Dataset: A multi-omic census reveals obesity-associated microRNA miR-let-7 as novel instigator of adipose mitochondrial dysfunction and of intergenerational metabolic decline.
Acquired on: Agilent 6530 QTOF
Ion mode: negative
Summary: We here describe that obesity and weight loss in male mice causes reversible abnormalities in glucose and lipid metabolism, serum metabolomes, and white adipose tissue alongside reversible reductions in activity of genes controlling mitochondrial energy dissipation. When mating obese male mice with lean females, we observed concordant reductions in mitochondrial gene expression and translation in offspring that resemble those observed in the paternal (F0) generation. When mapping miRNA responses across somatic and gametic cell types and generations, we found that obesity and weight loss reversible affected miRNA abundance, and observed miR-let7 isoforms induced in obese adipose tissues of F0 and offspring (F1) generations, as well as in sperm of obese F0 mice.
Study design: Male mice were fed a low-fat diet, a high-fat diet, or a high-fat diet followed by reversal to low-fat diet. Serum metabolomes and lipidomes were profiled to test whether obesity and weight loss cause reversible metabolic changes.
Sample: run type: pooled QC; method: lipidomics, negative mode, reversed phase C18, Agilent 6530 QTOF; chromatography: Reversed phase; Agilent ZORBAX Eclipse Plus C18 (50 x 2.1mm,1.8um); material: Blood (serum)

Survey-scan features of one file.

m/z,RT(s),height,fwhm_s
551.213,806,2.3e3,7
629.019,806,1.5e3,41
303.002,806,1.2e3,42
983.997,806,1.1e3,23
650.996,806,1.5e3,13
800.018,806,1.1e3,36
1201.030,806,1.1e3,13
239.001,806,1.1e3,9
220.999,807,1.5e3,5
352.212,807,1.5e3,61
421.156,807,1.2e3,5
101.002,807,2.7e3,6
792.865,808,1.7e3,8
102.934,808,1.2e3,16
174.004,808,1.1e3,4
288.992,809,1.5e3,5
538.023,809,1.2e3,13
1207.055,809,1.1e3,5
520.952,809,2.3e3,3
169.063,809,1.3e3,20
375.177,810,1.8e3,15
209.004,810,1.6e3,54
289.029,810,1.5e3,5
309.174,810,1.4e3,12
203.098,810,1.1e3,6
100.997,810,2.5e3,8
531.016,810,1.5e3,46
777.017,810,1.3e3,8
155.026,811,1.6e3,7
159.076,811,2.8e3,11
309.169,811,1.4e3,4
146.968,811,1.3e3,12
457.177,811,1.1e3,5
203.029,812,2.0e3,5
270.090,812,1.4e3,12
202.028,812,1.2e3,3
609.994,812,1.5e3,77
241.093,812,1.4e3,10
382.133,812,1.3e3,9
449.015,812,1.3e3,4
292.199,812,1.1e3,23
963.038,812,1.1e3,5
101.017,813,2.3e3,8
456.999,813,1.5e3,28
289.015,813,1.4e3,7
253.031,814,2.0e3,51
276.993,814,2.3e3,13
174.001,814,1.3e3,32
221.002,815,1.3e3,11
238.997,815,1.3e3,11
365.026,815,2.6e3,36
1177.780,815,1.2e3,54
383.013,815,1.1e3,43
203.031,816,1.9e3,16
301.008,816,1.5e3,12
241.090,816,1.3e3,3
529.003,816,2.5e3,12
225.024,816,2.2e3,35
1119.027,816,1.4e3,66
375.181,817,1.4e3,4
353.207,817,1.3e3,30
181.067,817,1.1e3,8
611.001,817,2.6e3,20
179.058,817,1.3e3,7
483.133,817,1.1e3,18
286.184,817,1.1e3,9
195.084,818,1.3e3,4
276.991,818,2.2e3,10
384.175,818,1.2e3,26
363.138,819,1.1e3,11
1207.043,819,1.1e3,35
283.034,819,3.0e3,12
404.993,819,1.2e3,16
99.006,819,1.2e3,35
422.131,820,1.6e3,41
352.215,820,1.4e3,3
170.007,820,1.4e3,17
620.023,820,1.2e3,5
385.000,820,1.1e3,5
179.062,820,1.1e3,10
139.005,820,1.3e3,3
1060.995,820,1.2e3,9
154.999,821,2.2e3,18
520.906,821,1.9e3,13
449.019,821,1.4e3,9
1176.980,821,1.1e3,17
385.173,821,1.1e3,5
448.028,821,1.4e3,7
857.008,822,1.4e3,19
529.029,822,2.1e3,3
226.980,822,1.7e3,30
363.248,822,1.4e3,30
100.999,823,2.3e3,11
538.022,823,1.5e3,7
800.022,823,1.3e3,15
520.965,823,2.1e3,22
447.013,824,3.0e3,7
139.007,824,1.6e3,11
309.175,824,1.1e3,4
142.115,824,1.3e3,6
241.091,824,1.3e3,7
198.044,824,1.2e3,7
227.198,824,1.2e3,8
189.086,824,1.1e3,36
568.012,824,1.1e3,19
702.028,825,1.3e3,41
445.987,825,1.2e3,64
695.005,825,1.9e3,5
217.122,825,1.6e3,13
777.018,825,1.5e3,24
389.287,825,1.5e3,4
382.132,826,1.5e3,15
568.994,826,1.3e3,26
374.997,826,1.3e3,8
271.085,826,1.9e3,36
711.020,826,1.3e3,78
101.016,827,1.9e3,9
212.097,827,1.3e3,11
239.000,827,1.3e3,9
358.997,827,2.1e3,2
225.026,827,1.8e3,4
814.995,827,1.5e3,52
159.076,827,2.9e3,14
375.177,827,1.7e3,15
352.211,827,1.6e3,15
337.231,827,1.2e3,12
621.006,828,2.0e3,5
319.230,828,1.8e3,79
423.121,828,1.2e3,6
327.110,828,1.1e3,4
241.093,829,1.5e3,13
282.251,829,1.8e3,106
881.031,829,1.4e3,50
195.081,830,1.2e3,15
365.028,830,2.5e3,4
633.305,830,1.2e3,2
116.930,830,1.1e3,4
270.091,831,1.2e3,13
440.996,831,2.4e3,47
174.001,831,1.4e3,16
1045.019,831,1.1e3,18
353.206,832,1.1e3,4
487.303,832,1.8e3,51
774.002,832,1.3e3,48
271.084,833,1.7e3,19
400.145,833,1.3e3,14
547.017,833,1.2e3,16
456.023,833,1.1e3,13
155.027,833,1.6e3,18
834.010,833,1.1e3,4
1061.005,833,1.1e3,20
203.100,834,1.6e3,14
270.090,834,1.5e3,20
732.993,834,1.6e3,124
769.002,834,1.6e3,115
445.989,834,1.2e3,20
183.075,834,1.1e3,8
1020.007,835,1.1e3,9
322.986,835,1.1e3,10
611.003,835,2.8e3,21
384.998,835,1.1e3,32
240.978,836,2.6e3,85
146.971,836,1.2e3,7
447.015,836,3.3e3,7
283.032,836,3.2e3,31
529.005,836,2.9e3,30
384.935,836,1.4e3,24
930.987,836,1.4e3,37
198.044,836,1.2e3,5
1038.028,836,1.1e3,8
233.027,837,1.9e3,6
520.907,837,1.7e3,3
169.060,837,1.2e3,20
367.028,837,1.2e3,8
359.189,837,1.1e3,7
456.995,837,1.4e3,3
327.109,837,1.2e3,7
435.161,837,1.2e3,9
624.972,838,1.2e3,8
554.010,838,2.6e3,40
636.013,838,2.4e3,88
487.305,838,1.6e3,15
404.989,838,1.1e3,25
311.166,839,1.9e3,64
695.012,839,1.9e3,54
238.997,839,1.2e3,8
1176.987,839,1.1e3,18
520.965,839,2.1e3,8
775.009,839,2.0e3,50
793.014,839,1.5e3,26
881.040,839,1.3e3,10
373.203,839,1.2e3,9
303.004,840,1.3e3,4
146.969,840,1.2e3,9
170.008,840,1.2e3,25
423.117,840,1.3e3,7
286.184,840,1.2e3,18
253.029,841,2.1e3,8
449.022,841,1.6e3,20
226.981,841,1.5e3,10
373.200,841,1.4e3,26
270.087,841,1.2e3,4
478.989,842,1.3e3,48
212.099,842,1.4e3,21
827.028,842,1.3e3,13
702.028,842,1.2e3,22
142.115,843,1.2e3,2
620.026,843,1.3e3,30
239.000,843,1.3e3,7
551.219,844,2.9e3,6
613.011,844,1.8e3,65
309.174,844,1.6e3,6
389.292,844,1.4e3,9
311.166,845,1.8e3,6
341.105,845,1.6e3,6
939.004,845,1.3e3,5
203.102,846,1.3e3,11
631.014,846,1.1e3,4
1061.003,846,1.1e3,6
531.011,846,1.4e3,10
568.996,846,1.3e3,16
221.002,846,1.1e3,12
198.042,847,1.1e3,6
939.016,847,1.1e3,2
241.094,847,1.6e3,24
270.087,847,1.4e3,3
384.174,847,1.1e3,15
875.016,848,1.2e3,30
971.004,848,1.2e3,36
903.007,848,1.3e3,18
773.999,848,1.1e3,12
155.027,849,1.3e3,2
100.999,849,2.5e3,21
271.087,849,1.6e3,4
382.134,849,1.5e3,24
169.062,849,1.1e3,8
307.999,850,2.3e3,63
253.034,850,2.1e3,13
963.031,850,1.2e3,51
997.012,851,1.4e3,56
142.115,852,1.4e3,4
233.033,852,1.4e3,4
239.000,852,1.3e3,8
509.019,852,1.1e3,13
181.069,852,1.1e3,16
353.206,852,1.1e3,8
985.008,852,1.1e3,21
758.025,853,1.1e3,6
174.002,853,1.7e3,12
423.122,853,1.4e3,9
341.106,854,1.4e3,4
309.176,854,1.2e3,8
520.907,854,1.7e3,21
159.076,855,2.7e3,15
538.025,855,1.2e3,39
225.024,855,2.5e3,29
445.989,855,1.3e3,21
100.999,856,2.4e3,6
225.995,856,2.2e3,105
568.990,856,1.2e3,3
221.003,856,1.2e3,9
793.005,856,1.2e3,6
155.079,856,1.2e3,5
367.028,856,1.1e3,14
499.037,856,2.5e3,202
611.005,857,2.6e3,24
400.143,857,1.2e3,10
198.046,857,1.1e3,4
529.004,858,2.7e3,8
827.035,858,1.1e3,10
520.966,858,2.0e3,21
352.211,858,1.8e3,29
341.110,859,1.6e3,10
422.130,859,1.6e3,19
440.996,859,2.3e3,28
200.972,860,1.1e3,17
225.994,861,1.9e3,3
422.993,861,1.3e3,12
1126.041,861,1.3e3,16
478.993,861,1.1e3,7
212.096,861,1.2e3,2
422.126,862,1.5e3,3
627.209,862,1.1e3,6
381.160,862,1.1e3,5
401.128,862,1.1e3,16
383.013,864,1.1e3,4
289.014,864,1.6e3,5
448.030,864,1.1e3,2
113.070,865,3.3e3,4
624.972,865,1.3e3,13
440.995,866,1.8e3,4
421.158,866,1.1e3,2
270.091,866,1.4e3,5
363.246,867,1.2e3,5
